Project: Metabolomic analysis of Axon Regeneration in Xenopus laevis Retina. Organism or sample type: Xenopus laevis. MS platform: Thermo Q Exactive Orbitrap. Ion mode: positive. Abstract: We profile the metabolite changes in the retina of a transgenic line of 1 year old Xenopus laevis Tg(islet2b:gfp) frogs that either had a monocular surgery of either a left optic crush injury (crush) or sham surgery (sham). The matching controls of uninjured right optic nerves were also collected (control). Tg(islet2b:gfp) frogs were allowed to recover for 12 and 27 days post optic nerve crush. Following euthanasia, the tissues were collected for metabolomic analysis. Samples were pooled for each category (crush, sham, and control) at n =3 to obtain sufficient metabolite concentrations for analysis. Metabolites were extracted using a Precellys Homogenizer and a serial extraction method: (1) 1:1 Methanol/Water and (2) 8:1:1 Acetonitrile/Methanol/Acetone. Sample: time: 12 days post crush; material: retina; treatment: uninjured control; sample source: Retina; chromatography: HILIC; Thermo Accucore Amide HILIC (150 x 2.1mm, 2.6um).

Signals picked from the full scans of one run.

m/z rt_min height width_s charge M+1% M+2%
173.0783 2.38 5.0e5 3 - - -
244.1904 2.38 5.0e5 3 - - -
553.3129 2.38 4.9e5 4 - - -
202.1800 2.38 4.9e5 3 - - -
631.3002 2.38 4.9e5 4 - - -
312.3620 2.38 4.8e5 3 - - -
587.2741 2.38 4.8e5 4 - - -
173.1072 2.38 4.8e5 3 - - -
139.0502 2.38 4.8e5 3 - - -
206.1022 2.38 4.8e5 3 - - -
493.3127 2.38 4.7e5 4 1 31 -
233.0783 2.38 4.7e5 3 - - -
106.0654 2.38 4.7e5 3 - - -
527.2738 2.38 4.6e5 4 - - -
322.1349 2.38 4.5e5 4 - - -
101.1077 2.38 4.5e5 3 - - -
557.1786 2.38 4.5e5 4 1 53 -
313.1980 2.38 4.5e5 3 - - -
108.0811 2.38 4.5e5 3 - - -
94.0656 2.38 4.4e5 3 - - -
675.3264 2.38 4.4e5 3 - - -
270.3150 2.38 4.4e5 3 - - -
295.0880 2.38 4.3e5 3 - - -
155.1178 2.38 4.3e5 3 - - -
742.4493 2.38 4.3e5 4 - - -
400.3051 2.38 4.2e5 4 - - -
193.1335 2.38 4.1e5 3 - - -
217.0775 2.38 4.1e5 3 - - -
434.2662 2.38 4.0e5 3 - - -
158.1538 2.38 4.0e5 3 - - -
497.2350 2.38 4.0e5 4 - - -
509.2871 2.38 4.0e5 3 - - -
233.1745 2.38 3.9e5 3 - - -
483.1647 2.38 3.9e5 4 - - -
150.1276 2.38 3.8e5 3 - - -
483.2476 2.38 3.7e5 4 - - -
564.3580 2.38 3.6e5 5 1 28 -
179.0636 2.38 3.6e5 3 - - -
172.1330 2.38 3.6e5 4 - - -
174.1851 2.38 3.5e5 7 - - -
511.0849 2.38 3.5e5 4 - - -
537.3389 2.38 3.4e5 4 - - -
159.1127 2.38 3.4e5 3 - - -
347.1301 2.38 3.4e5 4 - - -
119.0856 2.38 3.4e5 3 - - -
421.3166 2.38 3.3e5 4 - - -
581.3653 2.38 3.3e5 4 - - -
449.2865 2.38 3.3e5 4 - - -
228.2320 2.38 3.1e5 3 - - -
330.3150 2.38 3.1e5 3 - - -
437.2351 2.38 3.1e5 4 - - -
272.2943 2.38 3.1e5 3 - - -
224.1853 2.38 3.1e5 5 - - -
136.1120 2.38 3.1e5 5 - - -
370.3674 2.38 3.1e5 5 - - -
571.3000 2.38 3.1e5 4 - - -
71.0821 2.38 3.1e5 3 - - -
322.2947 2.38 3.0e5 4 - - -
302.2839 2.38 3.0e5 4 - - -
334.2866 2.38 3.0e5 4 - - -
116.1436 2.38 2.9e5 7 - - -
328.3203 2.38 2.9e5 3 - - -
543.2475 2.38 2.9e5 7 - - -
136.0617 2.38 2.9e5 5 - - -
405.0527 2.38 2.9e5 4 - - -
336.2737 2.38 2.9e5 4 - - -
144.1382 2.38 2.8e5 3 - - -
190.1072 2.38 2.8e5 5 - - -
428.3364 2.38 2.8e5 3 - - -
786.4756 2.38 2.8e5 3 - - -
280.1905 2.38 2.8e5 3 - - -
472.3624 2.38 2.7e5 5 - - -
336.3103 2.38 2.7e5 4 - - -
685.3915 2.38 2.7e5 6 - - -
291.2159 2.38 2.7e5 5 - - -
138.0913 2.38 2.7e5 3 - - -
719.3526 2.38 2.6e5 4 - - -
252.1437 2.38 2.6e5 4 - - -
372.2584 2.38 2.6e5 5 - - -
479.0950 2.38 2.6e5 3 - - -
172.1694 2.38 2.6e5 3 - - -
158.1174 2.38 2.6e5 3 - - -
134.0962 2.38 2.5e5 3 - - -
481.2612 2.38 2.5e5 4 - - -
286.3100 2.38 2.5e5 4 - - -
625.3912 2.38 2.5e5 4 - - -
608.3839 2.38 2.4e5 5 - - -
589.2709 2.38 2.3e5 3 - - -
81.9884 2.38 2.3e5 3 - - -
482.4044 2.38 2.2e5 4 - - -
210.1334 2.38 2.2e5 4 - - -
541.2615 2.38 2.2e5 4 - - -
438.3783 2.38 2.1e5 4 - - -
376.3568 2.38 2.1e5 4 - - -
255.1562 2.38 2.1e5 3 - - -
462.2973 2.38 2.1e5 4 - - -
130.0863 2.38 2.1e5 9 - - -
124.0758 2.38 2.0e5 4 - - -
652.4101 2.38 2.0e5 5 - - -
536.3644 2.38 2.0e5 4 - - -
200.2370 2.38 2.0e5 6 - - -
403.1928 2.38 2.0e5 4 - - -
465.2607 2.38 1.9e5 3 - - -
516.3886 2.38 1.9e5 4 - - -
399.2500 2.38 1.9e5 6 - - -
480.2892 2.38 1.9e5 5 - - -
590.4253 2.38 1.9e5 5 - - -
526.4305 2.38 1.9e5 7 - - -
424.3625 2.38 1.9e5 6 - - -
171.1490 2.38 1.9e5 9 - - -
391.1928 2.38 1.9e5 6 - - -
130.1227 2.38 1.8e5 4 - - -
99.0557 2.38 1.8e5 5 - - -
633.2970 2.38 1.8e5 4 - - -
796.5407 2.38 1.8e5 4 - - -
177.0657 2.38 1.8e5 4 - - -
380.3364 2.38 1.7e5 4 - - -
615.3258 2.38 1.7e5 7 - - -
525.2872 2.38 1.7e5 4 - - -
355.1238 2.38 1.7e5 4 - - -
197.1283 2.38 1.7e5 9 - - -
506.3236 2.38 1.6e5 4 - - -
696.4363 2.38 1.6e5 8 - - -
763.3783 2.38 1.6e5 3 - - -
468.3888 2.38 1.6e5 9 - - -
499.2213 2.38 1.6e5 5 - - -
729.4175 2.38 1.6e5 4 - - -
276.2685 2.38 1.5e5 5 - - -
830.5017 2.38 1.5e5 5 - - -
546.3990 2.38 1.4e5 5 - - -
283.1746 2.38 1.4e5 4 - - -
378.1974 2.38 1.4e5 4 - - -
200.1643 2.38 1.4e5 3 - - -
449.3479 2.38 1.4e5 7 - - -
280.2996 2.38 1.4e5 5 - - -
358.2579 2.38 1.4e5 9 - - -
556.4409 2.38 1.4e5 4 - - -
268.2114 2.40 6.3e5 4 - - -
326.2531 2.40 2.8e5 4 - - -
752.5145 2.40 2.6e5 4 1 35 -
75.0941 2.40 2.2e5 4 - - -
350.1662 2.40 2.0e5 4 - - -
121.0163 2.40 1.9e5 5 - - -
393.2852 2.40 1.8e5 8 - - -
452.3209 2.40 1.8e5 4 - - -
342.1010 2.40 1.7e5 8 - - -
708.5099 2.40 1.5e5 5 - - -
394.3521 2.40 1.5e5 4 - - -
82.0486 2.42 2.9e5 5 - - -
87.1001 2.56 5.7e5 4 - - -
100.0871 2.56 5.2e5 43 - - -
115.1230 2.56 3.7e5 10 - - -
336.2363 2.56 3.6e5 19 - - -
305.1560 2.56 2.5e5 6 - - -
284.3197 2.56 2.3e5 6 - - -
354.4082 2.56 2.2e5 6 - - -
149.0819 2.56 2.0e5 131 - - -
378.1970 2.56 1.9e5 5 - - -
279.0841 2.56 1.9e5 15 - - -
147.1205 2.56 1.9e5 6 - - -
166.0720 2.56 1.8e5 13 - - -
309.2457 2.56 1.3e5 7 - - -
74.0963 2.58 3.4e5 5 - - -
74.0958 2.58 1.5e5 6 - - -
110.0714 2.58 1.3e5 6 - - -
69.0453 2.59 6.7e5 4 - - -
277.0769 2.59 4.8e5 12 - - -
602.2356 2.59 1.3e5 14 - - -
326.1571 2.59 1.3e5 21 - - -
83.0596 2.61 6.3e5 15 - - -
88.0954 2.61 1.7e5 119 - - -
272.2576 2.66 1.9e6 15 1 17 -
69.0453 2.66 8.0e5 38 - - -
317.2142 2.66 7.5e5 15 - - -
284.3247 2.66 5.2e5 48 - - -
460.2679 2.66 3.9e5 16 - - -
599.3885 2.66 2.8e5 16 - - -
350.3256 2.66 2.3e5 25 - - -
594.2962 2.66 1.3e5 10 - - -
864.5513 2.68 1.2e6 13 1 57 -
84.0578 2.68 7.1e5 22 - - -
298.3459 2.68 4.5e5 16 1 23 -
282.3148 2.68 4.3e5 8 - - -
300.2888 2.68 4.1e5 16 1 26 -
312.3615 2.68 3.9e5 17 1 21 -
340.3928 2.68 3.7e5 9 1 26 -
92.9456 2.68 3.4e5 13 - - -
284.3391 2.68 2.4e5 6 - - -
93.0571 2.68 1.5e5 13 - - -
432.2368 2.68 1.5e5 16 - - -
119.1179 2.68 1.4e5 14 - - -
330.1988 2.72 2.0e5 10 - - -
285.3272 2.72 1.7e5 6 - - -
190.1069 2.72 1.4e5 12 - - -
866.5680 2.73 4.7e5 28 1 55 17
774.5412 2.73 3.2e5 25 1 46 -
810.5045 2.73 2.3e5 24 1 62 -
93.1696 2.73 1.5e5 26 - - -
420.3307 2.73 1.3e5 156 - - -
813.5239 2.75 1.5e5 29 - - -
124.0823 2.80 4.1e5 139 - - -
122.0811 2.80 1.9e5 38 - - -
72.0813 2.82 5.3e5 127 - - -
83.0573 2.82 2.8e5 6 - - -
812.5209 2.87 3.4e5 31 - - -
138.0425 2.87 3.3e5 24 - - -
748.5256 2.87 3.3e5 25 - - -
159.0274 2.87 2.1e5 24 - - -
814.5370 2.87 2.1e5 25 1 58 -
789.5238 2.87 1.6e5 23 - - -
750.5412 2.87 1.4e5 29 - - -
273.0835 2.89 1.7e5 18 - - -
175.0013 2.93 1.5e5 26 - - -
120.0556 2.96 3.4e5 146 - - -
286.3370 2.98 1.9e6 9 - - -
790.5362 2.98 1.3e6 20 1 49 -
764.5207 2.98 1.1e6 18 1 41 -
299.3129 2.98 1.0e6 21 - - -
792.5526 2.98 9.2e5 20 1 49 -
320.2884 2.98 7.9e5 17 - - -
348.3251 2.98 7.2e5 9 - - -
286.3096 2.98 6.5e5 16 1 23 -
353.1443 2.98 5.1e5 9 1 31 -
285.3272 2.98 3.8e5 15 1 16 -
193.1331 2.98 3.6e5 22 - - -
312.2887 2.98 3.5e5 9 - - -
270.3147 2.98 3.3e5 18 1 21 -
338.2599 2.98 3.2e5 9 - - -
788.5207 2.98 3.2e5 16 - - -
762.5049 2.98 3.0e5 17 1 49 -
388.2406 2.98 2.9e5 9 - - -
252.1434 2.98 2.6e5 34 - - -
342.3357 2.98 2.6e5 21 - - -
654.3958 2.98 2.5e5 4 1 31 -
766.5369 2.98 2.5e5 23 1 52 -
344.2422 2.98 2.4e5 14 - - -
389.2998 2.98 2.1e5 21 - - -
111.0554 2.98 2.1e5 35 - - -
315.3077 2.98 1.9e5 19 - - -
362.3042 2.98 1.9e5 9 - - -
698.4220 2.98 1.9e5 6 - - -
786.5049 2.98 1.8e5 29 1 59 -
264.0915 2.98 1.7e5 12 - - -
608.3835 2.98 1.7e5 10 - - -
314.3407 2.98 1.7e5 15 - - -
557.1779 2.98 1.7e5 7 - - -
414.3354 2.98 1.7e5 7 - - -
528.3282 2.98 1.7e5 20 - - -
749.5289 2.98 1.6e5 37 - - -
368.2881 2.98 1.6e5 17 - - -
234.2040 2.98 1.6e5 14 - - -
784.4889 2.98 1.6e5 20 1 56 -
345.2301 2.98 1.6e5 16 - - -
119.1179 2.98 1.6e5 13 - - -
282.1902 2.98 1.5e5 17 - - -
156.1380 2.98 1.5e5 37 - - -
371.0913 2.98 1.4e5 15 - - -
183.1003 2.98 1.4e5 27 - - -
564.3949 2.98 1.3e5 14 - - -
283.3182 2.98 1.3e5 13 - - -
340.2570 2.98 1.3e5 23 - - -
562.4157 2.98 1.3e5 13 - - -
83.0564 3.01 2.3e5 7 - - -
83.0530 3.01 1.5e5 12 - - -
881.5862 3.03 1.6e6 3 1 29 -
906.5980 3.03 1.1e6 4 1 61 -
852.5512 3.03 1.1e6 3 1 51 -
854.5676 3.03 9.9e5 3 1 55 -
282.3148 3.03 7.4e5 8 - - -
263.0882 3.03 6.4e5 8 - - -
132.1017 3.03 6.0e5 9 - - -
167.1539 3.03 3.9e5 8 - - -
320.2939 3.03 3.6e5 17 1 22 -
277.1133 3.03 3.0e5 12 - - -
270.2785 3.03 3.0e5 9 - - -
279.0838 3.03 1.6e5 9 - - -
273.1665 3.03 1.6e5 15 - - -
97.8414 3.03 1.4e5 5 - - -
738.5049 3.05 1.5e5 20 - - -
332.2705 3.05 1.5e5 12 - - -
105.0425 3.07 1.2e6 13 - - -
88.1125 3.07 7.3e5 8 - - -
258.2784 3.07 7.1e5 26 - - -
301.3286 3.07 6.8e5 16 - - -
288.2888 3.07 4.9e5 18 - - -
316.3201 3.07 3.6e5 40 1 18 -
195.1487 3.07 3.3e5 53 - - -
79.9902 3.07 2.9e5 8 - - -
278.0665 3.07 2.8e5 8 2 41 -
314.3237 3.07 1.8e5 26 - - -
200.2368 3.07 1.7e5 20 - - -
101.1075 3.07 1.7e5 20 - - -
229.2713 3.07 1.6e5 16 - - -
203.1750 3.07 1.5e5 13 - - -
272.2939 3.07 1.5e5 21 - - -
306.3057 3.07 1.5e5 19 - - -
402.3567 3.08 2.1e5 6 - - -
830.5673 3.10 7.2e5 4 - - -
818.6034 3.10 6.1e5 3 - - -
781.5550 3.12 1.3e6 6 - - -
764.5566 3.12 2.0e5 7 - - -
794.6045 3.12 1.7e5 5 - - -
92.7313 3.12 1.4e5 7 - - -
352.1814 3.14 1.5e6 4 - - -
166.0720 3.14 1.3e6 17 1 8 -
271.2735 3.14 1.2e6 38 1 17 -
299.3048 3.14 1.1e6 38 1 20 -
228.2680 3.14 1.1e6 23 - - -
314.3043 3.14 8.4e5 26 - - -
228.2316 3.14 6.7e5 12 1 12 -
124.0868 3.14 6.4e5 18 - - -
250.2006 3.14 5.7e5 159 - - -
230.2472 3.14 4.2e5 14 1 22 -
599.3884 3.14 3.1e5 8 1 32 -
322.1346 3.14 1.7e5 9 - - -
250.1039 3.14 1.7e5 6 - - -
259.2818 3.14 1.6e5 4 - - -
495.0892 3.14 1.4e5 16 - - -
440.2664 3.14 1.3e5 21 - - -
146.1172 3.15 2.2e6 4 - - -
348.2093 3.15 1.7e6 12 1 23 5
114.0662 3.15 1.5e6 10 - - -
313.3203 3.15 1.0e6 23 - - -
233.2006 3.15 8.0e5 6 - - -
285.2892 3.15 6.9e5 38 1 23 -
282.3148 3.15 6.2e5 6 - - -
263.0881 3.15 5.6e5 6 - - -
256.2627 3.15 4.2e5 22 - - -
353.1443 3.15 4.2e5 9 - - -
378.1969 3.15 4.0e5 44 1 28 -
155.1175 3.15 3.4e5 26 - - -
236.1501 3.15 2.9e5 20 - - -
127.1228 3.15 2.7e5 13 - - -
334.2861 3.15 2.4e5 20 - - -
369.3828 3.15 2.2e5 16 - - -
160.1328 3.15 2.0e5 21 - - -
296.2939 3.15 2.0e5 21 - - -
337.1454 3.15 1.7e5 6 - - -
387.0860 3.15 1.7e5 18 - - -
97.7288 3.15 1.6e5 4 - - -
71.0820 3.15 1.5e5 6 - - -
376.3563 3.15 1.4e5 19 - - -
274.2733 3.15 1.4e5 7 - - -
244.2629 3.15 1.4e5 7 - - -
511.0841 3.15 1.3e5 10 - - -
782.5687 3.17 1.4e6 6 1 48 -
786.5988 3.17 1.3e6 3 1 44 -
756.5518 3.17 1.1e6 4 - - -
784.5834 3.17 9.7e5 4 1 47 -
810.5990 3.17 6.3e5 4 1 50 -
754.5360 3.17 5.5e5 5 - - -
96.0640 3.19 7.4e5 140 - - -
906.5980 3.20 7.6e5 17 1 68 -
97.6174 3.20 3.2e5 16 - - -
82.0485 3.22 6.7e5 81 - - -
706.5364 3.22 5.8e5 4 - - -
718.5726 3.22 3.9e5 5 1 53 -
852.5511 3.26 1.1e6 17 1 54 -
854.5675 3.26 1.1e6 18 1 48 -
272.1847 3.26 8.9e5 20 1 16 -
856.5837 3.26 6.2e5 15 1 53 20
830.5673 3.26 5.8e5 16 1 59 -
908.6144 3.26 5.8e5 17 1 53 17
792.5882 3.26 4.0e5 18 - - -
828.5514 3.26 2.8e5 16 1 53 -
826.5357 3.26 1.8e5 16 - - -
188.1640 3.26 1.7e5 21 - - -
92.5081 3.26 1.6e5 15 - - -
802.5359 3.26 1.4e5 17 1 52 -
97.8414 3.26 1.3e5 16 - - -
734.5686 3.29 8.8e5 6 1 47 -
100.0395 3.29 2.8e5 149 - - -
198.1847 3.29 1.8e5 6 - - -
248.2212 3.31 1.1e6 4 - - -
818.5674 3.33 1.9e5 24 1 57 -
805.5549 3.34 1.9e6 18 - - -
86.0968 3.34 1.5e6 4 1 6 -
89.6175 3.34 6.7e5 17 - - -
778.5359 3.34 6.3e5 16 - - -
71.0245 3.34 5.1e5 66 - - -
146.1172 3.34 4.9e5 9 - - -
818.6035 3.34 3.5e5 19 - - -
92.7321 3.34 3.3e5 16 - - -
89.7290 3.34 3.0e5 16 - - -
92.8436 3.34 1.7e5 14 - - -
716.5568 3.34 1.4e5 15 1 49 -
730.5360 3.36 1.3e6 12 1 39 -
782.5686 3.36 1.0e6 15 1 51 -
786.5989 3.36 5.4e5 13 1 54 -
756.5519 3.36 4.2e5 13 1 45 -
784.5842 3.36 4.1e5 13 1 52 -
69.0453 3.36 4.0e5 32 - - -
704.5204 3.36 3.7e5 12 - - -
81.3937 3.36 3.7e5 10 - - -
84.5083 3.36 3.1e5 12 - - -
754.5360 3.36 2.4e5 12 1 45 -
744.5877 3.36 2.1e5 10 1 39 -
81.5052 3.36 1.5e5 9 - - -
346.2213 3.36 1.3e5 23 - - -
84.6197 3.36 1.3e5 6 - - -
